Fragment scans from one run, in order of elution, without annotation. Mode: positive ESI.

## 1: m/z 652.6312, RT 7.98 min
# Ion m/z	I (%)
59.063	10
252.268	7
264.267	32
353.267	4
381.299	10
575.500	5
604.600	9
616.599	29
634.609	96
652.631	100

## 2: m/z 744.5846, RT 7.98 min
# Ion m/z	I (%)
184.075	2
308.333	1
321.312	1
339.291	23
353.303	7
367.323	3
392.294	3
406.304	14
462.295	2
466.499	1
476.313	1
480.342	1
603.518	1
603.571	13
629.545	1
744.583	100

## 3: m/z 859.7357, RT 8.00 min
# Ion m/z	I (%)
184.073	16
801.681	100

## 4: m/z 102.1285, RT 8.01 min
# Ion m/z	I (%)
58.067	4
60.048	100
60.084	28
102.128	96

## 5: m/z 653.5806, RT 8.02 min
# Ion m/z	I (%)
59.063	17
264.267	13
265.273	11
355.272	12
355.289	35
356.285	54
379.285	64
380.285	65
381.297	12
382.304	28
407.316	15
408.318	28
547.494	9
548.471	36
576.501	60
576.524	19
617.604	22
635.616	100

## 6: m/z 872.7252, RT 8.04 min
# Ion m/z	I (%)
184.072	6
687.623	80
872.719	100

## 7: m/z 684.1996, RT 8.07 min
# Ion m/z	I (%)
147.068	1
207.032	2
221.083	6
266.998	2
281.055	3
295.098	2
341.018	16
355.069	9
400.986	2
429.088	27
474.989	2
666.470	1
667.473	4
684.201	100

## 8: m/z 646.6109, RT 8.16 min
# Ion m/z	I (%)
262.253	20
264.267	17
610.591	10
628.599	100
629.547	9
646.606	44

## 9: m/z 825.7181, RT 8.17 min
# Ion m/z	I (%)
264.269	11
265.271	5
627.617	11
642.613	19
644.625	7
645.638	42
766.605	59
807.687	100

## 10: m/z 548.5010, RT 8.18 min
# Ion m/z	I (%)
107.050	10
149.058	24
163.111	5
167.072	13
419.349	65
475.414	100
531.482	16
548.498	61

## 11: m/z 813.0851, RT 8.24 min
# Ion m/z	I (%)
184.076	5
264.269	29
265.270	24
266.273	7
619.616	5
630.620	11
631.623	23
632.625	100
633.639	9
634.637	15
649.634	5
650.638	47
794.688	8

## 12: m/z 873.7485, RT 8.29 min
# Ion m/z	I (%)
184.073	17
688.623	16
797.695	4
815.698	100
873.740	62

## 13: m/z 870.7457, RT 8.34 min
# Ion m/z	I (%)
59.064	9
184.073	69
264.268	11
614.621	11
632.631	43
650.641	7
794.684	100
812.694	31
867.928	8

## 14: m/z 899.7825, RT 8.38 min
# Ion m/z	I (%)
88.113	3
264.268	3
508.545	7
509.545	8
614.626	4
632.634	13
650.633	2
656.615	2
714.655	3
794.683	37
812.689	22
839.694	16
899.788	100

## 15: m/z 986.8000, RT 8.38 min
# Ion m/z	I (%)
175.119	47
844.654	2
926.644	4
926.672	2
986.797	100

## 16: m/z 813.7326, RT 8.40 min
# Ion m/z	I (%)
264.268	14
265.271	9
615.624	14
632.631	8
633.634	44
651.645	7
795.685	100

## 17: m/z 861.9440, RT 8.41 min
# Ion m/z	I (%)
354.407	100
646.637	6
662.613	6
664.653	10
676.628	37
826.701	37
844.703	25
861.941	32

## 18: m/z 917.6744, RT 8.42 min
# Ion m/z	I (%)
354.409	2
613.902	1
733.607	1
734.610	8
814.702	2
817.726	2
822.464	1
830.661	2
830.686	1
830.741	1
835.674	4
844.669	5
852.512	1
858.591	10
859.677	2
899.654	1
900.755	1
917.675	100

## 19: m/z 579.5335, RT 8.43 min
# Ion m/z	I (%)
284.297	6
301.140	92
579.531	100

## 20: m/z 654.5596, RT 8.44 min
# Ion m/z	I (%)
355.283	27
368.398	5
381.296	48
383.316	22
395.341	5
409.332	6
549.481	30
549.511	5
577.521	17
618.655	4
619.590	11
636.652	76
636.701	4
637.609	4
654.566	100

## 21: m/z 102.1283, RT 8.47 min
# Ion m/z	I (%)
58.067	4
60.048	68
60.084	26
102.129	100

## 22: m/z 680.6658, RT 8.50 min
# Ion m/z	I (%)
263.238	4
381.302	6
383.315	51
407.315	75
409.330	7
439.203	6
495.265	20
551.326	25
575.502	75
607.392	30
663.452	100

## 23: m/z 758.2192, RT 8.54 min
# Ion m/z	I (%)
147.064	1
207.033	1
221.082	3
281.051	14
295.099	1
324.991	1
326.962	1
341.017	7
355.071	5
400.981	1
415.035	5
429.087	8
475.007	1
503.104	13
755.788	1
758.219	100

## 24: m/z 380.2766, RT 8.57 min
# Ion m/z	I (%)
102.129	100
380.279	15

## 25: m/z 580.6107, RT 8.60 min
# Ion m/z	I (%)
59.063	5
301.140	17
302.144	16
522.559	40
548.577	5
562.565	2
563.570	4
580.614	100

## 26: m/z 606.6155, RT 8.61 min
# Ion m/z	I (%)
59.064	1
266.283	15
284.291	2
323.338	2
340.357	5
354.410	1
548.580	3
588.612	17
606.613	100

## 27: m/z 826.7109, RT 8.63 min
# Ion m/z	I (%)
264.267	18
628.636	12
646.645	42
664.652	5
808.699	100
826.703	75

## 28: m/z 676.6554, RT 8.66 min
# Ion m/z	I (%)
252.267	2
264.266	12
280.264	1
282.281	1
292.303	3
412.410	1
646.657	8
658.651	20
674.519	1
676.658	100

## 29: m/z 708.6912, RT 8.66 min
# Ion m/z	I (%)
59.063	8
354.402	5
408.311	7
411.307	3
411.341	4
430.245	3
439.205	5
495.256	6
495.277	13
551.344	6
607.363	6
631.529	5
650.617	4
650.672	16
663.451	30
691.468	3
691.492	20
708.697	100

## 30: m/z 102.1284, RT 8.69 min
# Ion m/z	I (%)
58.068	4
60.048	54
60.084	30
74.100	2
102.129	100

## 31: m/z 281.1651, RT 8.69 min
# Ion m/z	I (%)
149.022	61
150.026	78
151.028	100
205.086	4
206.091	7
207.093	14
281.165	20

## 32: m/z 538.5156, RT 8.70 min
# Ion m/z	I (%)
146.084	1
177.064	1
282.311	1
338.380	4
426.398	19
492.543	6
538.518	100

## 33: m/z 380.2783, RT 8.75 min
# Ion m/z	I (%)
102.129	100
380.282	21

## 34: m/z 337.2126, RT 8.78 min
# Ion m/z	I (%)
59.063	100
337.215	60

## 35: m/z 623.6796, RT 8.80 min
# Ion m/z	I (%)
88.113	13
536.575	100
623.679	37

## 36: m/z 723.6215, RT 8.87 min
# Ion m/z	I (%)
59.062	6
495.272	8
551.317	7
580.361	12
607.391	16
632.629	9
663.457	42
706.502	100
723.620	66

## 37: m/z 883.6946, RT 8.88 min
# Ion m/z	I (%)
184.071	10
711.623	6
835.611	5
872.708	100
883.698	36

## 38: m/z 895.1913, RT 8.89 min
# Ion m/z	I (%)
146.982	10
689.641	26
690.644	8
711.623	81
712.627	24
835.616	100
836.621	51
895.193	39

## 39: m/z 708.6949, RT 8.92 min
# Ion m/z	I (%)
59.064	11
407.316	12
409.331	100
411.344	20
435.346	15
575.503	17
603.533	75
632.633	4
708.688	80

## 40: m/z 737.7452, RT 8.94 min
# Ion m/z	I (%)
88.113	20
264.268	3
431.278	2
432.283	2
437.354	2
438.364	2
439.366	1
579.535	3
594.377	2
603.516	1
604.530	5
632.634	16
650.644	10
702.577	8
720.516	22
720.569	4
735.362	1
737.745	100

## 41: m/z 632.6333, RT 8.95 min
# Ion m/z	I (%)
264.267	25
354.408	97
614.622	7
632.627	100

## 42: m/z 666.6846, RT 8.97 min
# Ion m/z	I (%)
59.062	14
88.114	12
311.294	12
354.413	15
452.514	11
453.546	16
551.491	23
551.512	12
554.335	17
565.599	20
578.631	19
579.623	100
608.622	17
608.644	21
609.397	14
610.410	27
648.639	40
649.630	22

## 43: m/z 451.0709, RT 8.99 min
# Ion m/z	I (%)
59.062	100
59.076	23
127.082	11

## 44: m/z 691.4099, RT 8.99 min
# Ion m/z	I (%)
301.139	27
413.264	100
691.418	27

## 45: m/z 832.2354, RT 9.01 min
# Ion m/z	I (%)
147.064	1
184.073	2
221.085	3
266.993	1
281.050	5
341.016	2
355.070	18
415.037	2
429.083	3
503.111	4
577.125	2
647.589	4
689.626	2
689.659	1
690.649	19
691.652	21
815.204	2
832.236	100

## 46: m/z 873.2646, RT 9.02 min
# Ion m/z	I (%)
184.073	100
185.075	10

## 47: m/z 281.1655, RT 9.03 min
# Ion m/z	I (%)
121.029	4
149.023	58
150.026	70
151.028	100
206.089	8
207.093	15
281.167	22

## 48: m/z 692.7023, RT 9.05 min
# Ion m/z	I (%)
59.064	5
301.142	28
302.144	18
413.268	59
413.456	10
414.270	76
414.466	5
577.518	100
634.636	6
675.490	6
692.705	94

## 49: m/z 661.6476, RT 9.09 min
# Ion m/z	I (%)
301.147	9
346.334	10
360.353	11
563.527	5
626.605	100
643.625	12

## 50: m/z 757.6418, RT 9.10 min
# Ion m/z	I (%)
59.064	4
184.078	1
367.228	1
478.545	6
479.542	14
698.465	2
699.634	2
725.673	2
757.649	100

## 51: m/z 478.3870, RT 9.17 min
# Ion m/z	I (%)
88.113	100
478.387	99

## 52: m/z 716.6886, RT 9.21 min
# Ion m/z	I (%)
59.063	18
575.506	1
609.267	1
699.590	6
716.685	100

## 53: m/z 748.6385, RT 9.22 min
# Ion m/z	I (%)
184.072	4
313.281	3
339.294	2
451.386	3
475.381	3
477.387	3
549.475	2
564.593	2
575.500	21
577.511	7
605.533	2
629.534	2
633.585	2
680.620	29
682.628	3
731.603	5
731.734	2
748.633	100

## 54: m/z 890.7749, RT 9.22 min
# Ion m/z	I (%)
564.601	4
573.489	23
575.500	24
577.516	5
591.499	4
593.507	3
599.498	13
601.518	27
603.531	8
837.725	3
855.738	76
873.746	10
890.770	100

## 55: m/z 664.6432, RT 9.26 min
# Ion m/z	I (%)
439.201	2
440.207	3
495.270	4
496.268	11
549.479	1
551.315	1
551.339	2
552.330	10
564.612	2
607.391	2
608.391	16
646.636	1
646.689	1
662.588	1
664.647	100

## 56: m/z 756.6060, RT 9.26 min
# Ion m/z	I (%)
337.240	18
397.292	2
478.527	4
696.548	1
696.585	27
697.484	2
756.604	100

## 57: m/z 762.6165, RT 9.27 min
# Ion m/z	I (%)
184.073	10
463.376	19
465.393	29
491.407	34
519.442	5
547.469	6
573.482	22
575.501	9
601.515	19
680.619	100
702.601	6
745.625	8

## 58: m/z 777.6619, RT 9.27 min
# Ion m/z	I (%)
59.063	10
184.068	1
321.216	1
379.288	2
564.598	2
592.545	4
640.643	2
641.613	2
641.629	4
662.612	15
676.669	3
680.622	3
717.567	4
717.596	1
777.671	100

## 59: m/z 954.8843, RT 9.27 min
# Ion m/z	I (%)
564.604	100
640.635	4
641.624	11
954.878	14

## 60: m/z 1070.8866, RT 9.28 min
# Ion m/z	I (%)
413.268	85
663.456	7
680.621	100
988.836	8
1070.886	92

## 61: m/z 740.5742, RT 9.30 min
# Ion m/z	I (%)
350.356	16
467.404	32
599.411	21
599.500	94
620.539	21
625.507	69
628.517	21
658.459	47
658.490	73
658.674	16
680.601	76
680.637	91
681.612	100
682.603	22
682.653	39
705.570	23
722.668	23
723.613	23

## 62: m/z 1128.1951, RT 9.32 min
# Ion m/z	I (%)
429.094	7
466.537	26
548.571	4
564.579	18
564.610	82
578.624	17
606.665	9
661.628	9
1128.211	100

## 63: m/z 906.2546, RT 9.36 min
# Ion m/z	I (%)
221.084	3
267.000	2
281.052	4
295.103	1
341.019	3
355.070	10
415.042	1
429.089	18
475.012	1
503.095	2
503.118	1
870.792	1
871.769	1
889.243	1
906.256	100

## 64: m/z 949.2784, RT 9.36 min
# Ion m/z	I (%)
59.061	2
59.064	1
146.988	1
845.850	3
889.586	1
889.645	1
897.714	1
903.691	1
913.549	2
913.588	1
922.695	3
949.287	100

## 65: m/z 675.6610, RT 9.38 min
# Ion m/z	I (%)
360.353	15
640.628	100
675.665	15

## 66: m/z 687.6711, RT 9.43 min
# Ion m/z	I (%)
149.023	9
150.029	2
167.035	2
205.085	3
279.158	4
280.159	3
303.305	1
321.310	2
338.341	9
346.342	1
350.341	6
391.281	10
392.284	13
407.405	1
606.661	2
669.582	1
685.480	1
687.669	100

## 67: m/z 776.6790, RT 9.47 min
# Ion m/z	I (%)
339.285	10
477.388	9
479.404	7
479.426	5
480.547	5
491.405	4
505.422	6
533.472	3
559.453	3
561.482	3
575.504	7
591.532	3
601.524	7
603.535	20
661.616	13
716.453	6
759.650	4
776.668	100

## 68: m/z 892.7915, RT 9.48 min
# Ion m/z	I (%)
573.486	4
575.502	40
576.506	2
577.516	17
578.534	2
592.495	5
593.504	8
601.516	13
603.532	43
618.512	4
619.520	7
620.528	2
621.518	2
709.606	2
827.663	3
857.746	27
875.760	11
892.786	100

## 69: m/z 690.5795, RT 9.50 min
# Ion m/z	I (%)
149.134	2
151.074	2
191.177	2
219.138	2
261.218	3
413.268	2
413.307	4
453.341	8
480.540	3
480.573	3
481.555	2
575.505	17
655.617	3
655.664	5
673.550	12
673.578	7
673.638	2
690.586	100

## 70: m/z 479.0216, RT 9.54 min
# Ion m/z	I (%)
88.113	100
89.116	14

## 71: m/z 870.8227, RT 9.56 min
# Ion m/z	I (%)
480.548	100
592.638	16
870.822	8

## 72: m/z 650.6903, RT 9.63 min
# Ion m/z	I (%)
59.064	12
592.637	85
650.690	100

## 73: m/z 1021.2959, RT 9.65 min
# Ion m/z	I (%)
59.062	2
239.239	1
252.265	2
264.270	7
383.285	1
401.289	2
427.457	1
574.569	1
576.568	3
594.583	2
602.575	12
602.604	2
620.607	4
1002.834	9
1002.872	17
1003.865	20
1018.615	1
1021.298	100

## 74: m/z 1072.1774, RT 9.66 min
# Ion m/z	I (%)
480.548	100
1054.893	5
1072.178	32

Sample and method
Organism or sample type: Mus musculus
Strain: C57BL/6
Time: 16 weeks of age
Material: dorsal root ganglia
Treatment: high-fat diet plus streptozotocin
Project: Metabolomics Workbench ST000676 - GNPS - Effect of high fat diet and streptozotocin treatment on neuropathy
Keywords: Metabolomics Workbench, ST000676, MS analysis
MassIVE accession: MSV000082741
